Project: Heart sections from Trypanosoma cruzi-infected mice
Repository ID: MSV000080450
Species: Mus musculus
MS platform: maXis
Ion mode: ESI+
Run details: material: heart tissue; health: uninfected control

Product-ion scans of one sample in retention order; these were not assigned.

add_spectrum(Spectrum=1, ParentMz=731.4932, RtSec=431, peak_mz=np.array([184.073,686.442,125.000,86.096,687.442,185.076,607.391,495.250,731.485,496.273,293.284,552.348,126.999,147.117,364.296,663.458,440.204,668.896]), i=np.array([100,21,19,16,14,6,3,3,3,3,2,2,2,2,2,2,2,2]))

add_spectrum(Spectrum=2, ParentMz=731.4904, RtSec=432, peak_mz=np.array([184.074,86.096,124.999,686.443,687.442,185.078,81.068,439.200,495.272,731.498,167.001,383.142,186.078,551.334]), i=np.array([100,28,23,9,8,6,5,4,3,3,3,2,2,2]))

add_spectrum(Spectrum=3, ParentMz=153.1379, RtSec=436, peak_mz=np.array([153.140,98.086,96.076]), i=np.array([100,11,8]))

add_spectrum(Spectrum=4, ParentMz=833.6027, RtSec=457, peak_mz=np.array([184.073,86.096,125.000,833.603,185.075]), i=np.array([100,22,17,9,2]))

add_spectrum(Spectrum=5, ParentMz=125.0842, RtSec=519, peak_mz=np.array([83.060,125.082,107.061,100.944,84.063,108.063]), i=np.array([100,40,23,11,7,6]))

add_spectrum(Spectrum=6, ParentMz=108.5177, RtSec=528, peak_mz=np.array([106.017,97.010,102.013,85.006,98.011,93.056]), i=np.array([100,43,31,21,18,17]))

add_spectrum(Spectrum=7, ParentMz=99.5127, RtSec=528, peak_mz=np.array([97.008,88.008,92.947,98.012,74.939]), i=np.array([100,40,31,21,13]))

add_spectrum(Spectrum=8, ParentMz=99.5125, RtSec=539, peak_mz=np.array([97.008,92.951,88.006,74.935,74.999]), i=np.array([100,44,35,17,13]))

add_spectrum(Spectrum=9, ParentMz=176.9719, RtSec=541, peak_mz=np.array([91.055,119.047,90.948,112.911,94.899,135.923,101.966,153.956,89.938,127.982,113.958,155.034,115.962,126.924,84.957,108.954,75.992,118.047]), i=np.array([100,33,30,28,25,25,22,20,19,19,18,18,16,16,15,15,14,14]))

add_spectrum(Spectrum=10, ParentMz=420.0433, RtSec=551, peak_mz=np.array([136.061,84.080,129.104,268.889,285.098,172.087,214.094,287.960,243.085,84.043,110.072,350.035,178.076,120.078,104.057,394.984,334.034,190.962]), i=np.array([100,25,14,13,11,11,11,11,10,10,9,8,8,7,7,7,7,7]))

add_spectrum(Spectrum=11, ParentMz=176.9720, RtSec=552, peak_mz=np.array([91.052,84.959,90.950,113.967,131.973,108.959,94.903,102.968,106.964,158.955,114.967,148.973,126.972,136.934,105.040,153.010,106.999,113.059]), i=np.array([100,74,62,34,29,26,25,22,22,21,20,20,18,17,17,16,16,16]))

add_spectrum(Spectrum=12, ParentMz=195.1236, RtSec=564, peak_mz=np.array([135.044,98.104,83.952,118.921,89.940,185.057,107.051,137.047,81.960,175.920,188.920,121.973,133.948,91.052,129.019,149.964,136.936,109.959]), i=np.array([100,18,16,16,15,15,14,14,13,12,12,11,11,11,11,11,11,10]))

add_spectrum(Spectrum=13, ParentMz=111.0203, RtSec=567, peak_mz=np.array([96.009,87.004,106.016,97.010,108.960,88.004,90.948,105.016,107.015,99.952,89.002,98.007,78.000,94.974,88.904]), i=np.array([100,63,29,19,16,13,11,11,8,6,6,5,4,4,3]))

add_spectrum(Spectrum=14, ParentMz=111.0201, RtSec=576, peak_mz=np.array([96.009,87.005,106.015,108.960,88.005,99.947,97.010,105.015,95.011,78.000,98.008,87.095,95.986,99.015,90.945,100.943,74.930,104.950]), i=np.array([100,62,35,29,29,17,16,12,11,11,10,10,9,9,7,7,7,7]))

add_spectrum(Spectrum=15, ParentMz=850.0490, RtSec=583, peak_mz=np.array([808.006,451.959,675.979,245.938,359.951,254.972,175.987,809.008,655.971,319.932,660.404,431.943,257.945,263.950,809.649,397.691,234.964,478.937]), i=np.array([100,25,19,16,16,15,14,14,12,11,9,9,9,8,8,8,8,8]))

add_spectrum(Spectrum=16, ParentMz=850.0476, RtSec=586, peak_mz=np.array([807.998,675.977,245.938,563.984,212.917,850.036,543.977,635.959,809.001,810.003,552.399,182.969,254.974,326.976,447.218,154.983,493.256,230.942]), i=np.array([100,22,15,15,13,13,13,11,11,9,9,8,8,7,7,7,7,7]))

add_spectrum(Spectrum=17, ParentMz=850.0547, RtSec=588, peak_mz=np.array([808.001,245.937,809.006,850.044,675.978,319.930,297.919,451.966,655.988,256.964,250.909,544.957,153.985,350.796,635.958,246.917,466.743,471.961]), i=np.array([100,26,20,15,15,13,11,10,9,9,8,8,8,7,7,7,7,7]))

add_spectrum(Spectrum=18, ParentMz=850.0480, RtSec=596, peak_mz=np.array([807.997,675.992,809.004,451.955,247.931,319.930,655.992,676.991,299.926,285.932,584.966,317.943,297.932,539.331,321.930,736.594,155.974,225.042]), i=np.array([100,29,26,13,12,11,11,10,10,9,8,8,8,8,7,7,7,6]))

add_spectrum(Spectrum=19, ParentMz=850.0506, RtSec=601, peak_mz=np.array([807.997,245.935,319.935,243.939,247.931,583.974,299.926,246.916,655.975,563.975,808.993,244.920,693.988,173.995,599.687,676.001,150.933,329.985]), i=np.array([100,20,20,18,15,14,12,12,10,9,9,8,8,8,7,7,7,7]))

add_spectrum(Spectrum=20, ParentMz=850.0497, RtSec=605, peak_mz=np.array([807.998,809.009,319.933,850.039,543.966,675.988,563.959,246.931,101.994,254.970,299.930,337.946,391.940,161.030,521.949,743.508,171.999,677.989]), i=np.array([100,20,18,17,17,15,12,11,11,10,10,9,9,9,9,9,8,8]))

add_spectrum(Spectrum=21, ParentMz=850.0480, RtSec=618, peak_mz=np.array([808.003,245.933,451.960,809.007,299.937,850.039,248.915,563.970,618.592,584.758,675.977,727.781,419.708,414.326,637.990,232.929,597.154,368.969]), i=np.array([100,27,13,10,9,9,9,7,7,6,6,6,6,5,5,5,5,5]))

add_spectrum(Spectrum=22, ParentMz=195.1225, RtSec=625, peak_mz=np.array([135.044,120.982,103.054,126.973,98.983,113.963,93.068,149.061,188.923,107.008,118.074,82.933,90.900,123.052,184.942,111.975,171.024]), i=np.array([100,26,19,19,18,18,17,16,16,15,14,13,11,9,7,6,5]))
